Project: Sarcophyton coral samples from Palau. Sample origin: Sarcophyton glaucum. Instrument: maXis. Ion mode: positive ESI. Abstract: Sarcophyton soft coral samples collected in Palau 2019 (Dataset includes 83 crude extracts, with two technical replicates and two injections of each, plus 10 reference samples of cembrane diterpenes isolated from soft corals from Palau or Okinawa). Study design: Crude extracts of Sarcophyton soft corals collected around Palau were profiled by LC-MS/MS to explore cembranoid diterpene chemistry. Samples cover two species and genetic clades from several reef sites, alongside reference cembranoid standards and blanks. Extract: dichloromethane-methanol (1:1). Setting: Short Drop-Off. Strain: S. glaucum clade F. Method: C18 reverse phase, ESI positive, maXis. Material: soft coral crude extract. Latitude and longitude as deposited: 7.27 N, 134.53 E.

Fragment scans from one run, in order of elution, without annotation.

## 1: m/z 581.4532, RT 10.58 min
323.187 <4>, 324.190 <1>, 325.203 <23>, 326.207 <5>, 327.214 <2>,
579.437 <14>, 581.453 <100>

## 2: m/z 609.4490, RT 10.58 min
253.179 <2>, 299.186 <2>, 323.188 <2>, 351.185 <2>, 353.199 <52>,
354.203 <12>, 355.214 <5>, 357.231 <4>, 606.458 <2>, 607.468 <13>,
609.448 <100>

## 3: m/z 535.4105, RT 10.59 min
95.016 <5>, 149.071 <5>, 252.253 <10>, 264.254 <100>, 265.257 <13>,
282.266 <20>, 307.192 <13>, 308.193 <3>, 535.410 <71>

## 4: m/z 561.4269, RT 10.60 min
95.017 <2>, 107.056 <2>, 121.074 <1>, 147.090 <1>, 149.070 <1>,
173.109 <1>, 189.143 <1>, 303.179 <1>, 307.192 <4>, 308.198 <3>,
559.432 <4>, 559.462 <4>, 559.515 <4>, 561.425 <100>

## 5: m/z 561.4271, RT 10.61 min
95.016 <3>, 109.071 <2>, 135.089 <2>, 149.071 <3>, 159.094 <1>,
161.072 <2>, 307.193 <9>, 308.199 <3>, 325.203 <1>, 558.461 <2>,
559.390 <2>, 559.466 <6>, 559.512 <6>, 561.426 <100>

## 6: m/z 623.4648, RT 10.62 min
339.183 <4>, 340.189 <2>, 367.180 <1>, 367.215 <2>, 455.983 <1>,
475.995 <1>, 477.986 <2>, 540.004 <5>, 541.009 <1>, 558.012 <2>,
563.440 <2>, 565.457 <1>, 621.448 <4>, 623.465 <100>

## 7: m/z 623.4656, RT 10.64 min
331.942 <2>, 339.184 <4>, 341.196 <2>, 367.214 <3>, 368.219 <1>,
369.235 <1>, 477.984 <2>, 540.006 <5>, 558.015 <2>, 563.443 <5>,
564.449 <2>, 565.456 <2>, 621.447 <5>, 623.465 <100>

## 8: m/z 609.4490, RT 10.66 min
201.108 <4>, 253.180 <6>, 281.177 <3>, 299.188 <4>, 353.200 <100>,
354.203 <25>, 355.208 <4>, 607.468 <11>, 609.449 <60>

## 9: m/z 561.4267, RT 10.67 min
95.016 <4>, 133.074 <1>, 149.071 <3>, 159.095 <2>, 161.072 <2>,
196.075 <13>, 277.204 <2>, 307.193 <15>, 308.195 <2>, 558.457 <4>,
559.389 <2>, 559.468 <7>, 559.516 <7>, 561.427 <100>

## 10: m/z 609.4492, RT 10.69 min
147.092 <3>, 253.179 <4>, 271.193 <3>, 281.178 <4>, 323.186 <14>,
353.199 <100>, 354.202 <24>, 355.211 <6>, 357.230 <8>, 606.455 <4>,
607.469 <60>, 609.450 <93>

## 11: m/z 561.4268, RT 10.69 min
95.016 <5>, 107.054 <1>, 121.072 <1>, 133.075 <1>, 149.070 <3>,
161.107 <1>, 196.075 <2>, 277.201 <1>, 307.191 <16>, 308.195 <4>,
558.457 <1>, 559.468 <5>, 559.515 <3>, 561.426 <100>

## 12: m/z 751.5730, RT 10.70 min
336.307 <1>, 438.298 <1>, 469.310 <3>, 630.539 <1>, 683.537 <1>,
694.543 <4>, 695.545 <2>, 696.546 <1>, 704.525 <1>, 748.553 <1>,
749.573 <1>, 751.572 <100>

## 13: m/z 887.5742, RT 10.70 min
531.236 <11>, 549.248 <10>, 559.235 <9>, 591.259 <100>, 592.263 <40>,
593.264 <8>, 608.261 <16>, 609.271 <58>, 610.274 <19>, 869.563 <10>,
870.567 <7>, 884.628 <6>, 885.632 <6>, 887.574 <28>

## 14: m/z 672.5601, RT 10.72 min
108.017 <19>, 334.301 <7>, 352.311 <100>, 353.315 <26>, 398.301 <5>,
416.313 <41>, 417.316 <10>

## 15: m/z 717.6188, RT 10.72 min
90.004 <3>, 108.017 <24>, 334.302 <3>, 352.311 <100>, 353.315 <26>,
354.319 <3>, 398.301 <8>, 416.312 <95>, 417.316 <26>, 418.313 <7>

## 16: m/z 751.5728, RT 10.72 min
347.208 <1>, 389.295 <1>, 438.295 <1>, 439.301 <1>, 469.306 <2>,
470.306 <1>, 597.449 <1>, 630.540 <3>, 694.543 <13>, 695.550 <7>,
696.553 <1>, 748.565 <2>, 749.551 <1>, 751.572 <100>

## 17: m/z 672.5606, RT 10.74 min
90.004 <4>, 108.017 <23>, 228.178 <4>, 334.300 <6>, 352.312 <100>,
353.315 <23>, 354.317 <3>, 398.301 <6>, 416.313 <37>, 417.315 <11>

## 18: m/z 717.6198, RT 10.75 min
90.003 <4>, 108.017 <23>, 334.301 <4>, 352.312 <100>, 353.315 <24>,
354.321 <3>, 398.301 <9>, 416.313 <94>, 417.317 <25>, 418.313 <8>

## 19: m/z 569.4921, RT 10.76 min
81.036 <6>, 95.053 <13>, 109.070 <10>, 123.014 <7>, 179.121 <21>,
286.224 <5>, 299.187 <6>, 315.217 <7>, 331.253 <15>, 333.268 <5>,
349.264 <13>, 566.616 <8>, 567.439 <9>, 569.489 <100>

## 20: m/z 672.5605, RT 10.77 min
108.017 <22>, 228.179 <8>, 268.213 <5>, 334.298 <7>, 352.312 <100>,
353.315 <25>, 398.301 <6>, 416.313 <35>, 417.316 <12>, 418.313 <4>,
434.357 <6>, 612.530 <4>, 669.514 <6>, 670.549 <5>

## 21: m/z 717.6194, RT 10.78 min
90.004 <5>, 108.018 <27>, 161.108 <3>, 334.300 <5>, 352.312 <100>,
353.315 <22>, 369.340 <4>, 398.304 <8>, 416.313 <96>, 417.316 <24>,
418.314 <6>, 579.439 <5>, 714.537 <4>, 715.546 <4>

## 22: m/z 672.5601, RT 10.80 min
90.004 <5>, 108.017 <20>, 228.179 <4>, 334.302 <8>, 352.312 <100>,
353.316 <21>, 354.319 <4>, 398.302 <5>, 416.313 <41>, 417.316 <11>,
434.358 <8>, 606.546 <6>, 669.544 <9>, 670.543 <7>

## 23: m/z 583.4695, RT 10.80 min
264.254 <8>, 266.270 <34>, 267.274 <7>, 282.264 <14>, 300.277 <11>,
308.283 <23>, 325.201 <12>, 326.296 <8>, 327.219 <11>, 564.535 <11>,
566.549 <13>, 580.441 <34>, 581.453 <100>, 583.468 <79>

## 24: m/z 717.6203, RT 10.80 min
108.018 <24>, 147.092 <4>, 352.312 <100>, 353.314 <22>, 369.341 <11>,
398.302 <12>, 416.314 <73>, 417.316 <25>, 418.312 <6>, 579.429 <4>,
611.499 <4>, 714.573 <6>, 715.522 <5>, 715.562 <8>

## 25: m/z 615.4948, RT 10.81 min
145.075 <4>, 198.125 <4>, 329.197 <4>, 356.222 <5>, 357.231 <28>,
358.235 <7>, 359.246 <14>, 359.288 <5>, 360.240 <7>, 375.274 <4>,
612.472 <29>, 612.506 <44>, 613.481 <96>, 615.493 <100>

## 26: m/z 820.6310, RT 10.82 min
640.574 <1>, 818.670 <1>, 820.632 <100>

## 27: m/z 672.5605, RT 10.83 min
108.017 <18>, 196.111 <7>, 293.125 <6>, 334.300 <6>, 352.312 <100>,
353.313 <33>, 398.301 <6>, 416.311 <39>, 417.316 <9>, 434.359 <8>,
606.542 <31>, 607.541 <12>, 669.541 <20>, 670.549 <12>

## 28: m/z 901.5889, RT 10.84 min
559.236 <11>, 563.264 <16>, 591.260 <100>, 592.262 <49>, 593.264 <14>,
607.256 <12>, 609.273 <14>, 622.277 <16>, 623.283 <29>, 624.297 <9>,
625.266 <12>, 869.566 <17>, 870.565 <12>, 901.589 <29>

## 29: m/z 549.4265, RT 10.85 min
95.017 <8>, 107.055 <3>, 121.072 <3>, 135.055 <2>, 147.091 <3>,
149.071 <3>, 165.103 <3>, 262.237 <10>, 263.241 <3>, 278.268 <4>,
289.207 <4>, 307.191 <17>, 308.191 <4>, 549.426 <100>

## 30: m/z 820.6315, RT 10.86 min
149.108 <1>, 496.320 <1>, 759.536 <2>, 760.534 <1>, 817.599 <1>,
818.610 <2>, 818.705 <1>, 820.631 <100>

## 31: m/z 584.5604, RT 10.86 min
264.255 <42>, 265.242 <15>, 282.265 <79>, 284.281 <27>, 300.278 <71>,
301.284 <19>, 318.288 <22>, 325.202 <33>, 327.219 <26>, 566.549 <72>,
567.554 <30>, 581.454 <100>, 582.457 <98>, 584.555 <17>

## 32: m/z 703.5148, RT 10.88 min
286.131 <2>, 299.228 <1>, 304.143 <2>, 322.155 <2>, 350.154 <1>,
422.259 <2>, 462.280 <2>, 479.259 <3>, 591.387 <15>, 592.393 <5>,
593.393 <1>, 700.532 <2>, 701.552 <2>, 703.515 <100>

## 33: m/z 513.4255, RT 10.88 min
123.014 <4>, 181.063 <7>, 226.198 <3>, 256.248 <15>, 257.249 <4>,
268.214 <5>, 269.214 <4>, 283.250 <17>, 295.141 <3>, 356.380 <4>,
357.384 <4>, 511.203 <3>, 511.281 <3>, 513.424 <100>

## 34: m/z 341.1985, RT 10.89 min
183.040 <4>, 211.074 <5>, 339.130 <6>, 339.182 <16>, 341.199 <100>

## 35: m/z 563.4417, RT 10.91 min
105.038 <4>, 119.056 <8>, 121.073 <6>, 133.074 <6>, 145.076 <4>,
161.108 <26>, 187.125 <3>, 262.237 <11>, 307.191 <64>, 308.194 <14>,
309.204 <5>, 560.436 <3>, 561.415 <5>, 563.443 <100>

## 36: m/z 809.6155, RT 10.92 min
128.115 <1>, 165.070 <1>, 223.076 <1>, 527.275 <1>, 527.352 <2>,
669.553 <1>, 806.618 <1>, 806.712 <1>, 807.647 <1>, 807.706 <1>,
809.615 <100>

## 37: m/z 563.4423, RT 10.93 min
107.057 <3>, 119.057 <3>, 133.073 <4>, 135.091 <2>, 145.077 <3>,
161.109 <12>, 162.112 <4>, 187.126 <2>, 262.239 <3>, 307.192 <50>,
308.195 <7>, 309.201 <2>, 561.414 <4>, 563.441 <100>

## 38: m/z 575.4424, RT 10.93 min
95.017 <2>, 105.038 <1>, 145.075 <2>, 196.074 <14>, 239.108 <1>,
255.102 <2>, 285.209 <2>, 307.189 <5>, 572.481 <2>, 573.398 <4>,
573.451 <4>, 573.484 <6>, 573.552 <2>, 575.441 <100>

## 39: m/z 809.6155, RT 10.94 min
136.023 <1>, 161.110 <1>, 165.070 <3>, 196.056 <2>, 204.042 <1>,
351.168 <1>, 527.356 <2>, 753.571 <1>, 806.614 <4>, 806.718 <2>,
807.581 <3>, 807.632 <3>, 807.716 <1>, 809.614 <100>

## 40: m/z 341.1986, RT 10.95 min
151.048 <4>, 183.040 <5>, 209.062 <10>, 267.106 <4>, 339.175 <16>,
341.198 <100>

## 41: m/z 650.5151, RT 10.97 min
330.266 <10>, 331.267 <4>, 332.279 <4>, 365.204 <4>, 394.267 <26>,
395.273 <9>, 396.264 <3>, 563.441 <5>, 586.516 <34>, 587.520 <19>,
588.532 <3>, 647.444 <4>, 647.564 <3>, 650.517 <100>

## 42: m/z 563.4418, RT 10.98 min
119.057 <1>, 121.072 <1>, 137.071 <1>, 147.092 <1>, 159.092 <1>,
161.110 <1>, 171.094 <1>, 307.191 <23>, 308.195 <6>, 309.203 <1>,
561.403 <1>, 563.442 <100>

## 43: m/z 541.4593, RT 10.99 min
119.057 <53>, 121.073 <50>, 133.074 <66>, 135.090 <48>, 145.075 <49>,
147.092 <51>, 159.092 <60>, 161.109 <100>, 173.111 <47>, 187.126 <55>,
211.129 <42>, 267.197 <63>, 285.206 <75>, 539.439 <50>

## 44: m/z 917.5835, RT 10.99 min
503.240 <9>, 552.271 <15>, 565.242 <16>, 579.260 <43>, 580.264 <23>,
607.255 <31>, 608.259 <13>, 639.283 <75>, 640.285 <30>, 799.557 <11>,
885.557 <45>, 886.558 <29>, 887.568 <10>, 917.584 <100>

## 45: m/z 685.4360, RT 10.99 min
683.525 <1>, 685.437 <100>

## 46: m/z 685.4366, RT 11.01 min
683.590 <1>, 685.436 <100>

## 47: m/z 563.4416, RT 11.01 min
105.038 <1>, 119.058 <1>, 121.071 <1>, 133.073 <1>, 145.075 <1>,
147.092 <1>, 161.108 <2>, 171.095 <2>, 227.162 <1>, 307.191 <25>,
308.195 <6>, 309.203 <1>, 561.411 <1>, 563.441 <100>

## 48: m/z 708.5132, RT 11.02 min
439.198 <12>, 440.198 <4>, 495.263 <80>, 496.266 <28>, 497.268 <4>,
551.326 <100>, 552.329 <36>, 553.335 <8>, 607.390 <96>, 608.394 <41>,
609.396 <9>, 663.453 <80>, 664.457 <35>, 665.460 <10>

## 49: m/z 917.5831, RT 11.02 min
552.274 <13>, 565.241 <16>, 579.259 <48>, 580.263 <27>, 607.252 <32>,
608.259 <10>, 639.279 <92>, 640.283 <44>, 641.293 <9>, 799.546 <9>,
885.553 <46>, 886.558 <23>, 887.561 <10>, 917.584 <100>

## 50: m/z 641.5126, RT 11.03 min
179.044 <1>, 197.059 <1>, 295.177 <1>, 355.215 <2>, 357.232 <19>,
358.234 <5>, 359.237 <1>, 638.492 <2>, 638.533 <2>, 639.395 <1>,
639.498 <8>, 641.512 <100>

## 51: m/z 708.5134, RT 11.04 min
439.197 <15>, 440.204 <4>, 495.263 <86>, 496.266 <29>, 497.269 <5>,
551.326 <99>, 552.330 <37>, 553.334 <7>, 607.390 <100>, 608.393 <44>,
609.398 <8>, 663.454 <76>, 664.458 <38>, 665.458 <8>

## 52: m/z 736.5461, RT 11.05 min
74.060 <100>, 75.063 <8>, 147.094 <7>, 416.302 <19>, 454.290 <32>,
480.305 <16>, 481.361 <8>, 551.320 <9>, 566.454 <8>, 669.545 <71>,
670.547 <26>, 672.554 <32>, 733.567 <13>, 736.556 <88>

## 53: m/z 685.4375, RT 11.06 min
685.437 <100>

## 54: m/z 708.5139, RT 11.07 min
439.198 <17>, 440.203 <4>, 495.263 <83>, 496.266 <30>, 497.271 <3>,
551.327 <100>, 552.331 <34>, 553.333 <7>, 607.391 <87>, 608.395 <41>,
609.398 <9>, 663.456 <67>, 664.458 <34>, 665.463 <8>

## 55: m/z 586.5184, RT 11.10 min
131.058 <25>, 133.075 <28>, 135.090 <28>, 145.077 <35>, 147.092 <34>,
149.071 <63>, 159.093 <62>, 161.109 <64>, 173.110 <38>, 182.056 <37>,
185.111 <25>, 267.195 <77>, 285.208 <100>, 583.473 <27>

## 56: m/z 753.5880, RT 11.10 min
337.263 <1>, 365.293 <1>, 469.310 <12>, 470.312 <4>, 471.320 <1>,
497.342 <18>, 498.346 <5>, 499.347 <1>, 621.544 <3>, 622.541 <1>,
751.604 <1>, 753.587 <100>

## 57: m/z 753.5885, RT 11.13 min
371.253 <1>, 469.308 <18>, 470.313 <5>, 471.314 <1>, 497.341 <19>,
498.346 <3>, 563.443 <1>, 564.445 <1>, 621.513 <1>, 621.550 <2>,
622.546 <2>, 751.542 <1>, 751.599 <1>, 753.588 <100>

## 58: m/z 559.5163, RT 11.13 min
95.017 <29>, 107.055 <6>, 119.057 <4>, 121.073 <6>, 131.058 <6>,
135.090 <5>, 145.076 <5>, 149.071 <18>, 159.093 <5>, 161.073 <6>,
285.208 <7>, 307.192 <100>, 308.196 <5>, 559.516 <85>

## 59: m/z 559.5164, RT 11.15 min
95.017 <13>, 107.054 <4>, 119.056 <3>, 121.072 <3>, 131.058 <3>,
133.074 <3>, 135.090 <2>, 145.076 <3>, 149.072 <9>, 159.093 <3>,
161.073 <3>, 285.208 <3>, 307.192 <52>, 559.516 <100>

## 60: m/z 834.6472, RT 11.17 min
834.647 <100>

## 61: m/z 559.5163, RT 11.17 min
95.017 <3>, 107.054 <1>, 119.058 <1>, 131.060 <1>, 135.090 <1>,
145.074 <1>, 147.092 <1>, 149.069 <2>, 161.109 <1>, 175.090 <1>,
285.212 <1>, 307.191 <16>, 557.454 <1>, 559.516 <100>

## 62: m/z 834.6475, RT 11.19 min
496.321 <1>, 834.647 <100>

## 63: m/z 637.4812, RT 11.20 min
253.180 <5>, 299.188 <4>, 353.200 <90>, 354.203 <21>, 355.209 <3>,
637.480 <100>

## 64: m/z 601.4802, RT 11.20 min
159.094 <1>, 179.121 <1>, 349.190 <1>, 598.522 <3>, 599.497 <2>,
601.479 <100>

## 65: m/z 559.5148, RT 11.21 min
95.017 <6>, 119.057 <1>, 121.073 <1>, 145.074 <2>, 149.072 <4>,
157.078 <2>, 159.094 <1>, 163.089 <2>, 175.089 <2>, 185.114 <1>,
307.193 <16>, 325.202 <2>, 557.451 <4>, 559.516 <100>

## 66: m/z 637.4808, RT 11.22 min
253.180 <5>, 299.190 <4>, 353.200 <100>, 354.203 <23>, 355.207 <4>,
637.480 <65>

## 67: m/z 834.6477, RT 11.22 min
496.317 <1>, 834.648 <100>

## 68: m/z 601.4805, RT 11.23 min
179.121 <6>, 180.124 <2>, 189.143 <1>, 195.086 <1>, 196.075 <2>,
349.193 <2>, 359.285 <2>, 360.291 <2>, 361.304 <1>, 362.308 <2>,
378.298 <1>, 598.526 <16>, 599.525 <6>, 601.480 <100>

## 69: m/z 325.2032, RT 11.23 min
141.060 <5>, 173.070 <5>, 219.084 <4>, 223.075 <9>, 235.116 <8>,
236.115 <5>, 251.894 <5>, 265.088 <18>, 282.301 <12>, 323.137 <12>,
323.183 <14>, 325.201 <100>

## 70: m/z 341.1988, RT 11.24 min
119.054 <4>, 123.048 <4>, 145.082 <4>, 209.057 <7>, 297.326 <5>,
339.176 <13>, 341.197 <100>

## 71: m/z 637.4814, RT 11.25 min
84.994 <3>, 133.074 <3>, 183.095 <3>, 253.178 <5>, 299.190 <4>,
353.199 <100>, 354.203 <24>, 355.208 <3>, 637.481 <57>

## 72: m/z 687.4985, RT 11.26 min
279.107 <100>, 280.110 <11>, 281.111 <3>, 404.313 <3>, 685.437 <46>,
687.499 <88>

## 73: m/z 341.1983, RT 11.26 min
145.075 <4>, 161.071 <5>, 183.040 <3>, 203.088 <3>, 209.059 <3>,
339.185 <10>, 341.199 <100>

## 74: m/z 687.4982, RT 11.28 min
151.052 <5>, 168.079 <9>, 279.107 <93>, 280.110 <9>, 293.121 <7>,
404.308 <7>, 684.575 <3>, 685.438 <100>, 685.545 <5>, 685.582 <6>,
687.497 <80>

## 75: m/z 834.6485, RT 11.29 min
210.164 <1>, 226.933 <2>, 235.112 <1>, 295.136 <1>, 355.181 <1>,
563.459 <1>, 766.603 <1>, 831.593 <2>, 831.654 <2>, 831.735 <1>,
832.593 <2>, 832.648 <2>, 832.732 <2>, 834.649 <100>

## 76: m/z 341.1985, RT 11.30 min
137.023 <3>, 209.058 <5>, 281.078 <3>, 311.105 <3>, 339.128 <5>,
339.184 <11>, 341.197 <100>

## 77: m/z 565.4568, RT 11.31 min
123.012 <3>, 133.073 <4>, 135.088 <3>, 264.253 <37>, 265.258 <4>,
282.267 <6>, 283.271 <3>, 307.190 <15>, 308.198 <4>, 309.211 <7>,
310.210 <4>, 563.375 <6>, 563.441 <72>, 565.458 <100>

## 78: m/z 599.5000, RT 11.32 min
196.077 <2>, 221.098 <1>, 237.091 <1>, 279.107 <1>, 281.119 <1>,
295.106 <1>, 353.151 <1>, 377.295 <1>, 571.504 <2>, 572.520 <1>,
596.502 <1>, 597.492 <2>, 597.517 <2>, 599.500 <100>

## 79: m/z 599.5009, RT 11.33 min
123.014 <1>, 137.068 <1>, 179.122 <1>, 181.062 <1>, 196.071 <1>,
235.112 <1>, 237.092 <1>, 295.139 <1>, 571.504 <1>, 572.507 <1>,
597.330 <1>, 597.486 <1>, 597.524 <2>, 599.501 <100>

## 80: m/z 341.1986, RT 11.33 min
124.992 <3>, 160.067 <3>, 183.043 <3>, 209.061 <11>, 235.115 <3>,
253.161 <3>, 263.153 <3>, 339.129 <5>, 339.184 <14>, 341.198 <100>

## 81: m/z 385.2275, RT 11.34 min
91.021 <3>, 93.039 <4>, 179.049 <3>, 183.039 <4>, 197.060 <4>,
255.103 <5>, 277.127 <4>, 309.123 <3>, 323.189 <11>, 325.202 <15>,
383.154 <4>, 383.212 <65>, 383.268 <16>, 385.226 <100>

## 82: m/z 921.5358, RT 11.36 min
583.213 <6>, 593.191 <8>, 625.222 <100>, 626.226 <44>, 627.219 <38>,
628.222 <13>, 642.225 <9>, 643.232 <48>, 644.233 <20>, 645.230 <14>,
903.522 <10>, 904.526 <7>, 919.690 <40>, 921.536 <13>

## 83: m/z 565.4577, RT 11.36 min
93.037 <11>, 121.074 <8>, 123.088 <7>, 131.060 <8>, 159.092 <7>,
161.108 <12>, 267.253 <8>, 307.191 <16>, 309.206 <90>, 310.212 <18>,
310.299 <10>, 563.383 <10>, 563.441 <100>, 565.458 <78>

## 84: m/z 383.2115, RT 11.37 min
123.013 <12>, 133.074 <9>, 181.061 <9>, 195.079 <7>, 197.056 <8>,
209.059 <10>, 237.096 <9>, 281.124 <6>, 295.143 <7>, 323.188 <22>,
325.202 <16>, 341.197 <7>, 381.185 <15>, 383.211 <100>

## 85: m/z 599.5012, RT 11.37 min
123.054 <3>, 123.090 <3>, 179.120 <2>, 187.124 <3>, 197.062 <3>,
231.080 <3>, 237.096 <4>, 281.119 <3>, 293.130 <3>, 295.139 <4>,
311.133 <3>, 597.313 <3>, 597.492 <8>, 599.501 <100>

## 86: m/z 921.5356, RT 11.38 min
565.198 <6>, 593.195 <10>, 625.222 <100>, 626.226 <38>, 627.221 <38>,
628.227 <14>, 642.225 <9>, 643.232 <43>, 644.235 <18>, 645.232 <16>,
903.525 <9>, 904.527 <6>, 919.689 <5>, 921.536 <8>

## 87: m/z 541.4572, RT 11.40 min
123.013 <4>, 195.081 <2>, 235.118 <2>, 256.248 <3>, 282.267 <4>,
283.270 <3>, 295.144 <2>, 311.283 <5>, 538.246 <3>, 538.300 <3>,
539.280 <4>, 539.323 <3>, 539.430 <2>, 541.456 <100>

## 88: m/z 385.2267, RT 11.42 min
96.052 <3>, 123.014 <3>, 135.053 <3>, 197.057 <5>, 200.132 <3>,
219.118 <3>, 253.088 <4>, 255.104 <5>, 323.187 <12>, 324.194 <6>,
325.204 <12>, 383.210 <60>, 383.264 <12>, 385.229 <100>

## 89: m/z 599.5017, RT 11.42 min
107.054 <2>, 123.016 <1>, 181.065 <1>, 209.059 <1>, 295.139 <1>,
311.129 <1>, 345.265 <1>, 347.209 <1>, 571.511 <2>, 596.517 <2>,
597.320 <1>, 597.445 <2>, 597.513 <3>, 599.500 <100>

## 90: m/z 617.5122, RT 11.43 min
200.144 <2>, 237.098 <1>, 252.143 <2>, 295.134 <1>, 311.141 <2>,
359.221 <3>, 360.218 <1>, 477.988 <2>, 540.004 <4>, 614.515 <9>,
615.474 <6>, 615.514 <6>, 615.577 <10>, 617.512 <100>

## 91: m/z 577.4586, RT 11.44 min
95.016 <3>, 107.054 <2>, 121.073 <2>, 149.071 <3>, 161.072 <2>,
173.108 <2>, 177.140 <2>, 289.202 <2>, 307.191 <18>, 308.194 <5>,
321.268 <2>, 574.489 <2>, 575.410 <4>, 577.458 <100>
